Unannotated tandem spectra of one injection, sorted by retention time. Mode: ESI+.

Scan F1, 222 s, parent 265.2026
strong (>30%): 265.2033 244.1778
medium (5-30%): 198.1565 235.1746 206.1709 245.1794 112.1139 105.0736 186.1417
weak (<5%): 214.1689 228.1726 205.1627

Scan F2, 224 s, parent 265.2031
strong (>30%): 265.2029 244.1787
medium (5-30%): 198.1546 235.1733 206.1707 207.1643
weak (<5%): 215.1740 245.1805 256.1969 205.1613 100.0773 155.1211 112.1110 236.1810

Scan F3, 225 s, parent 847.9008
strong (>30%): 847.9055 129.1015
medium (5-30%): 226.1162 244.1307 808.0141 537.3034 262.1389 373.1701 245.1367 338.1507 726.3613 355.1509 838.8922 786.3369

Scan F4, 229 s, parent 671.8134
strong (>30%): 671.8145
medium (5-30%): 110.0705 549.7540 669.6827 550.2613 382.1814 147.0764 217.1343 235.1186 397.6763 442.2032 400.1600 120.0818 427.1879

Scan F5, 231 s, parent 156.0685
strong (>30%): 156.0684
medium (5-30%): 115.0468 122.0542 130.0687 121.0457
weak (<5%): 102.0387 114.0395 116.0525 127.0503 154.0634

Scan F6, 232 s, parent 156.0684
strong (>30%): 156.0683
medium (5-30%): 115.0478 130.0668 122.0557 102.0415 121.0467 154.0653
weak (<5%): 109.0450 114.0399 127.0470

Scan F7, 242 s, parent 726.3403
strong (>30%): 726.3370 129.1008
medium (5-30%): 294.1778 544.2003 355.1622 415.1641 244.1314 226.1158 240.1320 277.1579 405.2174 209.0905 258.1428 526.1924

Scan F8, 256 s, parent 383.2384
strong (>30%): 183.1476
medium (5-30%): 156.1364 184.1534 354.9084 185.1529
weak (<5%): 157.1398 201.1361

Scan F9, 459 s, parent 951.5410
strong (>30%): 496.3394 184.0730
medium (5-30%): 497.3398 518.3205 104.1067 498.2533 498.3364 185.0763 437.2054 478.3351
weak (<5%): 717.4078 951.5443 499.2640 460.2377

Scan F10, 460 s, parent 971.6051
strong (>30%): 518.3205 459.2475 519.3225
medium (5-30%): 498.2593 460.2536 104.1083 520.3309 184.0720 497.3431 496.3354 518.4109 971.6120 498.3481
weak (<5%): 499.2492

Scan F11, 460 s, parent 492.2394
strong (>30%): 184.0730
medium (5-30%): 104.1068 478.3271 124.9996 313.2738
weak (<5%): 258.1109 166.0608 472.7713 473.2659 163.0132 463.7620 98.9860 464.2679

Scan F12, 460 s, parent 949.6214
strong (>30%): 496.3380
medium (5-30%): 184.0724 497.3410 104.1066 478.3272 498.3435
weak (<5%): 185.0753 518.3170 313.2772 479.3282 499.3425 459.2461 519.3180

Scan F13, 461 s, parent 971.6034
strong (>30%): 518.3192 459.2466 519.3195
medium (5-30%): 104.1066 460.2478 971.5986 496.3361 520.3286
weak (<5%): 314.2771 497.3349 105.1112 478.3230 184.0723 146.9825

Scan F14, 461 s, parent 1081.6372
strong (>30%): 518.3203 1013.6480
medium (5-30%): 1081.6444 519.3231 459.2445 1014.6542 520.3218 1015.6548 104.1063
weak (<5%): 932.5289 599.4241 460.2521 496.3336

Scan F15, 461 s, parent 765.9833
strong (>30%): 518.3187 459.2461 519.3205
medium (5-30%): 104.1068 460.2487 520.3262 461.2574
weak (<5%): 762.9794 765.9786 105.1106 764.4818 763.4684 521.3307 518.4269

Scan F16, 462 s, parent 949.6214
strong (>30%): 496.3384
medium (5-30%): 184.0731 497.3390 104.1056
weak (<5%): 518.3169 498.3425 478.3252 459.2546 499.3506 185.0761 258.1098 519.3132 479.3306 313.2678

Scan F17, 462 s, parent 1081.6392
strong (>30%): 518.3201
medium (5-30%): 519.3236 1013.6463 1081.6307 459.2485 1014.6526 104.1050
weak (<5%): 932.5324 1015.6683 460.2454 520.3296 521.3195

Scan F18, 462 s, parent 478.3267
strong (>30%): 339.2869
medium (5-30%): 476.2726 340.2889 433.2297 415.2214 313.2751 314.2719

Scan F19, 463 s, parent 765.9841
strong (>30%): 518.3206 459.2452
medium (5-30%): 519.3220 104.1063 460.2469
weak (<5%): 146.9811 763.4905 763.9686 762.9623 520.3253 313.2652

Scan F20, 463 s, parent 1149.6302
strong (>30%): 518.3217
medium (5-30%): 519.3235 459.2489 1149.6230 104.1061 105.1093 520.3248 460.2486 1014.6578 1013.6567

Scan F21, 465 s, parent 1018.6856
strong (>30%): 184.0726 496.3391
medium (5-30%): 518.3225 1018.6881 459.2455 1014.6541 104.1069 185.0763 1015.6500 460.2521 497.3428 519.3263 1013.6567 522.3514

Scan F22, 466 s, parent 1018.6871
strong (>30%): 184.0725 496.3398
medium (5-30%): 459.2450 1018.6921 104.1066 519.3212 1014.6573 460.2529 518.3181 522.3528 497.3393 478.3272 461.2463 185.0748

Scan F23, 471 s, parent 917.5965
strong (>30%): 480.3082 482.3576 481.3115 339.2892
medium (5-30%): 438.2982 483.3618 482.2572 462.2944 340.2872 439.3049 104.1079 484.3593 917.5933 420.2834

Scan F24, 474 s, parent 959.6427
strong (>30%): 522.3559 523.3567 482.3583 184.0716
medium (5-30%): 104.1064 480.3346 504.3446 524.3588 483.3661 524.2730 185.0726 544.3295 339.2941 459.2402

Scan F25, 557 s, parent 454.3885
strong (>30%): 454.3884
weak (<5%): 144.1031 396.3221 395.3116 297.2089

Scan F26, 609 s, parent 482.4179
strong (>30%): 482.4181
medium (5-30%): 144.1013 480.4222

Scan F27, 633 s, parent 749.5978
strong (>30%): 184.0732
medium (5-30%): 746.6099 749.5909 747.6107 124.9979 185.0747

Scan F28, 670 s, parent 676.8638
strong (>30%): 184.0730
medium (5-30%): 185.0732 200.9508 404.9164 125.0008
weak (<5%): 472.9130

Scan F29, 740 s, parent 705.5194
strong (>30%): 184.0719
medium (5-30%): 705.5179 185.0740
weak (<5%): 125.0013 146.9816 702.4957 701.4874

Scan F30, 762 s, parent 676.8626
strong (>30%): 663.4480 495.2643 184.0725
medium (5-30%): 607.3916 439.1986 551.3291 496.2701 404.9165 664.4543 200.9491 336.9264 383.1415 552.3303

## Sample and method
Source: Homo sapiens
Instrument: maXis
Preparation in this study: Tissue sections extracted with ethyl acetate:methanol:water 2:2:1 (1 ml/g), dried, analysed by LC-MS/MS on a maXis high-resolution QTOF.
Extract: ethyl acetate:methanol:water 2:2:1
Clinical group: cystic fibrosis
Material: lung tissue
Title: Cystic Fibrosis Human lung tissue
